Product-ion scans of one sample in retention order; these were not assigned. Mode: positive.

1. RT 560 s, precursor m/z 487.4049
**VERY STRONG** 487.4044
**MEDIUM** 197.0755,485.3912
**WEAK** 123.0394,132.9863,137.0519,139.0725,158.9618,177.0846,179.0657,179.0997,181.0780,183.0602,195.0944,209.0774,211.0923,223.0921,225.0678,239.0825,239.1246,247.1613,251.1206,255.1307,256.2585,277.1713,281.1314,284.8118,353.1833,431.3424,484.3641,485.2643

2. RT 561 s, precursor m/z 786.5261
**VERY STRONG** 783.5251,783.8596,784.1937,786.5274
**STRONG** 784.5295
**MEDIUM** 784.8624
**WEAK** 115.0728,117.0893,137.0552,181.0812,184.8885,200.9474,211.0918,237.1084,251.1223,255.1180,425.2057,446.8969,461.2721,621.3996,766.1570,766.4932,766.8276,767.1554,769.0034,769.2469,769.5092,769.7595,779.3653,782.5152,782.8210,783.7419,784.0019,784.1103,784.4237

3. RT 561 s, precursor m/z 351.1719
**VERY STRONG** 349.1783
**MEDIUM** 123.0390,193.0800,235.1285,293.1320,351.1761
**WEAK** 123.0780,125.0202,163.0701,177.0887,179.0643,181.0807,183.0620,209.0757,223.0946,233.1085,235.0924,263.1227,263.1551,277.1353,291.1517,293.0897,293.1639

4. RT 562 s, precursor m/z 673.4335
**VERY STRONG** 673.4338
**MEDIUM** 123.0396,200.9469,671.9197
**WEAK** 177.0881,181.0816,193.0812,195.0979,197.0749,221.1145,237.1028,251.1244,253.1008,255.1156,295.1422,297.1248,313.1949,325.1579,329.1501,336.9159,337.1620,641.4196,655.4251,655.6827,655.9323,670.4412,670.9542,671.3193,671.3533,671.4542,671.5084,671.5529

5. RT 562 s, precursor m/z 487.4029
**VERY STRONG** 487.4028
**MEDIUM** 123.0395,137.0542,181.0814,193.0814,195.0965,197.0744,209.0742,431.3406,485.3883
**WEAK** 107.0839,121.0590,138.0617,158.9617,163.0677,165.0451,165.0825,179.0628,184.8890,197.1111,207.0946,216.9165,221.1100,223.0898,228.2265,237.1040,238.1087,253.1392,255.1168,263.1243,295.1460,329.1520,341.1496,353.1812,485.2268

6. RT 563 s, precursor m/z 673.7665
**VERY STRONG** 673.7662
**MEDIUM** 123.0376,200.9476,671.9188,672.1690
**WEAK** 137.0529,181.0800,195.0952,209.1123,211.0909,251.1236,255.1154,311.1411,313.1558,329.1496,336.9186,369.1843,377.2354,431.2693,555.3604,655.6780,670.4382,670.9462,671.3412,671.4752

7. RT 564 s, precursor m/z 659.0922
**VERY STRONG** 659.0915
**MEDIUM** 655.6788,655.9268,656.1843,657.4861
**WEAK** 123.0381,137.0551,179.0654,183.0592,195.0945,197.0731,209.0745,211.0879,235.1246,249.1085,251.1179,252.8705,255.1105,269.1295,271.1053,295.1487,320.8564,329.1538,487.4011,559.4637,638.8972,639.4036,641.4211,641.6709,655.4357,656.4283,656.4841,657.3049,657.3766

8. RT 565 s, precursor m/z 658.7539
**VERY STRONG** 658.7521
**MEDIUM** 123.0393,181.0771,237.1041,655.4244,655.6718,655.9265,656.1790
**WEAK** 137.0526,153.0484,165.0489,179.0630,179.0995,184.8833,195.0949,211.0872,221.1072,223.0873,252.8718,253.0955,255.1127,271.1082,295.1420,311.1370,320.8521,329.1496,341.1465,351.1705,639.1462,639.8955,656.4209

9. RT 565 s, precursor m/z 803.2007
**VERY STRONG** 803.1996
**WEAK** 117.0874,123.0373,137.0549,184.8841,193.0789,197.0736,226.9428,253.0964,255.1141,313.1494,362.9151,467.2921,751.8102,758.2330,769.2394,769.4858,780.8380,781.1653,781.4949,783.5132,783.8522,784.1898,784.5224,799.4861,799.5336,800.1620,800.5049,800.8297,801.1608,801.4860

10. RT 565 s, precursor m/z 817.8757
**VERY STRONG** 817.8738
**MEDIUM** 815.5366,816.0429
**WEAK** 121.0600,123.0384,137.0539,137.0991,158.9611,181.0780,183.0585,195.0912,197.0724,211.0844,235.1235,249.1400,251.1206,403.1850,455.2082,496.3209,499.2325,737.4746,779.9843,781.5103,786.0267,786.5081,787.0172,795.4986,796.5116,814.1629,814.5071,814.8452,815.1823,815.8411

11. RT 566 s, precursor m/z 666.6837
**VERY STRONG** 666.6803
**STRONG** 644.4166
**MEDIUM** 123.0382,181.0790,197.0724,200.9476,211.0879,255.1158,644.0789,644.7415,650.1541
**WEAK** 95.0839,137.0518,158.9599,165.0465,177.0821,179.0628,184.8858,193.0828,209.0712,221.1087,226.9453,235.1235,251.0836,295.1386,311.1360,311.2851,329.1499,349.1883,351.1719,447.2788,645.0778,645.4110,663.4235,664.4454

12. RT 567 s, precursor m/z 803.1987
**VERY STRONG** 803.1958
**WEAK** 117.0871,123.0391,137.0513,157.1163,175.1296,195.0919,197.0715,209.0710,226.9454,237.1039,255.1099,267.1110,295.1379,385.1716,447.2765,505.3184,525.3354,758.2357,780.8248,781.1588,783.5167,783.8521,784.1847,784.5199,799.4872,799.8246,800.1687,800.4208,800.4998,800.8377,801.1756,801.4042,801.5124

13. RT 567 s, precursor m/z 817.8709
**VERY STRONG** 817.8714
**STRONG** 815.5352,816.0378
**MEDIUM** 814.8425,815.1785
**WEAK** 117.0880,137.0560,181.0786,193.0784,200.9517,237.1015,265.0933,267.1115,269.1269,309.1174,431.2612,467.2938,814.5229,815.0378,815.4102,815.8497,816.1779

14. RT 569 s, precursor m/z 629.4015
**VERY STRONG** 629.4017
**MEDIUM** 123.0387,137.0536,237.1037,255.1157,627.8842
**WEAK** 117.0874,177.0838,181.0782,193.0745,195.0922,197.0720,200.9484,209.1114,223.0884,239.1193,251.1194,253.0926,267.1147,281.1319,311.1353,329.1461,571.4537,627.3160,627.4743

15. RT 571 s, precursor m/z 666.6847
**VERY STRONG** 666.6850
**MEDIUM** 123.0381,197.0734,226.9473,663.4240,663.7666,664.4252
**WEAK** 137.0551,159.0351,163.0706,165.0506,179.0985,181.0771,183.0563,200.9486,209.0736,211.0904,221.1060,237.1034,239.0883,255.1171,267.1125,309.1238,311.1358,329.1501,333.1910,644.0851,644.4122,644.7484,664.1063,664.4985,664.9153

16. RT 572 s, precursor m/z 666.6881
**VERY STRONG** 666.6866
**STRONG** 663.4283,663.7632,664.1003
**MEDIUM** 123.0402,181.0822,226.9459,664.4235,664.6699
**WEAK** 137.0555,158.9615,179.0639,179.0991,193.0804,195.0960,197.0731,200.9510,209.0737,233.1088,237.1048,253.0986,255.1141,277.1381,293.1317,295.1476,311.1415,311.2902,341.1571,346.7832,351.1752,635.4152,655.4282,663.0862,664.7693,664.9156,665.1672

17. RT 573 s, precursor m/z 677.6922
**VERY STRONG** 677.6935
**MEDIUM** 123.0392,200.9491,675.4238,675.6708,675.9243
**WEAK** 137.0547,158.9593,181.0812,184.8853,193.0824,195.0955,197.0749,209.0738,211.0889,223.0930,226.9462,237.1073,253.1001,329.1471,336.9213,343.1646,438.2752,664.6722,666.4401,674.5681,675.4845,675.5240,676.1695

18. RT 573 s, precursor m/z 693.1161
**VERY STRONG** 693.1157
**MEDIUM** 123.0398,677.4426,677.6959,677.9447,678.1974,689.4524
**WEAK** 158.9591,165.0488,177.0864,193.0793,195.0979,209.0744,211.0906,226.9460,237.1079,255.1133,295.1436,297.1231,329.1509,337.1531,352.7994,369.1763,403.1869,655.6807,675.6751,678.4426,679.4402,689.1969,689.7079,689.9465,690.4818,691.4844,691.5349

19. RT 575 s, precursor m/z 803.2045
**VERY STRONG** 803.2049
**MEDIUM** 800.5143
**WEAK** 123.0372,137.0538,157.1205,226.9481,496.3223,756.1516,756.4854,757.1479,783.8641,784.1942,785.5058,785.8387,799.5107,800.0200,800.1819,800.8471,801.0306,801.1729,801.5262

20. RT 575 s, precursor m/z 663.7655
**VERY STRONG** 663.7643
**MEDIUM** 123.0396
**WEAK** 137.0557,153.0515,181.0794,193.0823,197.0734,200.9484,209.0761,211.0936,226.9465,235.1243,237.1044,252.8696,320.8587,323.1378,327.1379,343.1633,387.2419,417.2535,438.2778,661.4813,661.5199

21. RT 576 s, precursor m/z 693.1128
**VERY STRONG** 693.1132
**STRONG** 677.4409,677.6929
**MEDIUM** 226.9480,677.9454,678.1927,678.4434,689.4485,689.6987
**WEAK** 123.0392,132.9848,137.0546,158.9591,179.0639,181.0795,193.0796,195.0952,197.0731,207.0982,209.0760,216.9216,235.1260,237.1067,253.1015,255.1124,267.1133,271.1053,329.1508,351.1671,655.9271,689.1973,689.9491,690.5412,691.3513,691.3973,691.4589

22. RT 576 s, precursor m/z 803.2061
**VERY STRONG** 803.2040
**WEAK** 123.0390,195.0949,197.0754,226.9470,253.1001,756.4921,756.8187,783.8555,785.5042,785.8333,799.5156,800.1768,800.5143,800.8491,801.0241,801.1786,801.5205

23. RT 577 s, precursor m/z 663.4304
**VERY STRONG** 663.4286
**WEAK** 123.0388,153.0494,165.0477,177.0852,181.0808,184.8816,193.0828,197.0733,226.9450,237.1033,251.1169,252.8722,255.1161,320.8551,329.1519,409.7538,642.9037,644.6768,660.4104,660.5211,660.6544,661.3384,661.4401,661.5035

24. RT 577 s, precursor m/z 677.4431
**VERY STRONG** 677.4411
**MEDIUM** 123.0385,200.9489,675.4260,675.5085
**WEAK** 121.0589,147.0016,181.0786,193.0811,197.0767,209.0747,211.0911,237.1015,253.0996,255.1129,329.1506,336.9199,640.4275,666.4368,666.6840,674.0909,674.4454,674.5226,675.6660,675.9170

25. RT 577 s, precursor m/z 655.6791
**VERY STRONG** 655.6800
**MEDIUM** 123.0383,137.0546,181.0795,195.0927,237.1031,634.0880,634.4193,642.6595,653.4091,653.6624,653.9109,654.1613
**WEAK** 175.1290,183.0611,209.0760,216.9178,235.1258,255.1185,265.0989,269.1290,271.1110,283.1080,295.1494,309.1643,311.1418,329.1487,389.2410,642.9019,653.3401

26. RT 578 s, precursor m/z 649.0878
**VERY STRONG** 649.0880
**WEAK** 123.0388,137.0557,181.0793,183.0576,184.8874,195.0940,197.0720,209.0745,211.0927,235.1267,251.1210,255.1171,271.1101,283.1071,293.1378,309.1584,329.1514,351.1702,385.1759,388.7340,409.7602,525.3387,587.4937,631.6487,631.8934,632.1554,645.4944,645.9183,646.5312,647.3752,647.4251,647.4833

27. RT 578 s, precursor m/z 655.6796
**VERY STRONG** 655.6786
**MEDIUM** 123.0403,137.0534,179.0641,181.0788,197.0753,209.0748,211.0882,221.1134,223.0884,634.0806,634.4122,634.7451,642.4070,653.3369,653.4128,653.6614,653.9103,654.1612
**WEAK** 163.0691,235.1237,237.1015,255.1158,283.1084,295.1444,309.1179,309.1602,329.1527,353.1832,383.1553,389.2451,641.4238,642.6512,642.9038

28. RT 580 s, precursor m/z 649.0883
**VERY STRONG** 649.0868
**WEAK** 123.0393,124.0415,137.0557,179.0633,181.0781,183.0587,193.0808,195.0952,197.0730,209.0750,237.1036,255.1148,267.1149,271.1089,311.1387,323.1370,325.1545,329.1537,341.1554,369.1849,587.4829,629.9056,630.1693,630.4105,631.4000,631.6487,631.8945,645.4392,645.6774,646.3759,646.4891,646.5331,647.3709,647.4300,647.5069

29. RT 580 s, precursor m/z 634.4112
**VERY STRONG** 634.4117
**MEDIUM** 631.3975,631.6456,631.8945,632.1477
**WEAK** 123.0373,137.0538,158.9589,179.0665,181.0786,183.0567,193.0795,195.0946,207.0943,209.0708,226.9454,235.1222,237.1038,255.1157,291.1530,294.8596,295.1445,307.1461,313.1561,329.1504,618.9011,619.4072,620.6406,631.3061,631.5179,632.3974,632.4467,632.5083

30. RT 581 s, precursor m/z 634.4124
**VERY STRONG** 634.4116
**MEDIUM** 123.0387,631.3997,631.6450,631.8992
**WEAK** 90.9738,137.0524,179.0629,181.0783,193.0814,197.0714,209.0742,223.0897,226.8734,226.9453,237.1056,255.1145,277.1727,293.1637,294.8615,307.1465,311.1401,313.1583,329.1481,362.8430,367.1661,425.1984,571.4940,620.3923,620.6365,631.3077,631.4705,631.5173,632.1445,632.3990,632.4789

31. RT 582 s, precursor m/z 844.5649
**VERY STRONG** 844.5634
**MEDIUM** 818.2092,818.5499
**WEAK** 123.0384,137.0539,181.0781,197.0729,209.0735,211.0880,226.9475,237.1042,255.1157,295.1494,311.1371,353.1891,425.2089,790.1775,802.8619,803.2019,803.5411,803.8674,804.2101,805.5190,805.7745,817.8774,818.8796,819.2157,819.5264,819.8571,820.1893,820.5270,822.5388,827.7881,828.0272,828.2776,842.5332

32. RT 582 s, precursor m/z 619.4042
**VERY STRONG** 619.4026
**STRONG** 539.9942
**MEDIUM** 413.9646,475.9829,477.9796,558.0029
**WEAK** 123.0396,181.0795,195.0930,197.0731,207.0953,237.1074,255.1156,269.9306,289.9370,290.9216,295.1469,329.1478,331.9445,391.9659,393.9626,395.9619,415.9630,455.9793,457.9752,540.9950,617.4575,617.4886

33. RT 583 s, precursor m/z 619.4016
**VERY STRONG** 619.4025
**STRONG** 539.9939
**MEDIUM** 393.9619,455.9758,475.9827,477.9800,558.0046
**WEAK** 123.0385,137.0557,181.0780,197.0733,209.0748,269.9297,287.9413,289.9357,313.1572,329.1482,331.9410,333.9397,351.9516,353.9473,413.9710,415.9642,457.9723,540.9973,616.4762,617.4238,617.4893

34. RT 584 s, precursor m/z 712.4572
**VERY STRONG** 712.4586
**WEAK** 123.0393,137.0528,179.0623,181.0783,193.0785,195.0916,197.0745,209.0736,211.0883,237.1062,253.0979,255.1148,311.1379,677.4449,677.6873,677.9413,678.1885,692.2030,692.4520,692.7051,699.4504,699.7101,699.9525,709.3764,710.4572,710.7068,710.9542

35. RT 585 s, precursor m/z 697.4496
**VERY STRONG** 697.4468
**MEDIUM** 677.4379,677.6912,677.9410
**WEAK** 123.0382,137.0534,181.0791,183.0570,195.0951,197.0736,205.0766,209.0727,211.0890,226.9451,235.1251,237.1023,255.1170,295.1417,305.1279,329.1516,666.4225,666.6779,666.9301,678.1869,678.4395,678.9267,679.1714,679.6794,695.3270,695.4414

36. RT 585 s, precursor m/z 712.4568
**VERY STRONG** 712.4570
**WEAK** 123.0391,137.0528,179.0627,181.0790,193.0785,197.0740,200.9475,209.0729,226.9450,237.1048,255.1148,295.1464,329.1481,677.4391,677.6896,692.1992,699.4480,709.4545,710.4521,710.7061

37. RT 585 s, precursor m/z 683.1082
**VERY STRONG** 683.1071
**MEDIUM** 666.4363,666.6815,666.9301,667.1866,667.4373
**WEAK** 123.0380,137.0550,193.0782,197.0749,209.0735,237.1075,253.0982,255.1125,329.1458,369.1801,627.5178,667.9152,668.1652,668.4190,668.6664,679.4383,679.6801,679.9341,680.1721,680.4304,680.9457,681.1898,681.4376

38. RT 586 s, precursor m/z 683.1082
**VERY STRONG** 683.1068
**MEDIUM** 123.0383,666.4306,666.6819,666.9329
**WEAK** 137.0546,179.0615,181.0787,193.0795,195.0942,197.0730,209.0728,226.9415,235.1232,237.1045,329.1465,381.1799,667.1832,667.4313,667.9156,668.1680,668.4180,679.4445,679.6748,680.4394,680.9410,681.1959,681.3140,681.4431

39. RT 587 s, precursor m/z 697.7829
**VERY STRONG** 697.7825
**MEDIUM** 677.6862,677.9426
**WEAK** 123.0382,137.0537,158.9592,179.0617,181.0795,197.0739,200.9458,209.0730,223.0878,226.9444,237.1042,367.1666,369.1759,657.1567,666.4333,666.6787,677.4418,678.1898,678.4407,678.6915,678.9203,679.1759,679.4284,695.4355

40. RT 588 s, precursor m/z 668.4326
**VERY STRONG** 666.4307,666.6828,666.9326,668.4322
**WEAK** 123.0397,137.0536,158.9613,181.0773,193.0781,195.0947,197.0723,209.0749,226.9467,237.1041,309.1239,311.1382,655.4285,655.6748,655.9271,656.1815

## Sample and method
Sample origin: Mus musculus
Instrument: maXis
Preparation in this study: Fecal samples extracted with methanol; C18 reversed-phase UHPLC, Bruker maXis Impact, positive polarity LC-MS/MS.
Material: feces
Method: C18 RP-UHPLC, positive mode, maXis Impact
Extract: methanol
Title: SEED Mouse Fecal
Keywords: mouse, fecal, SEED
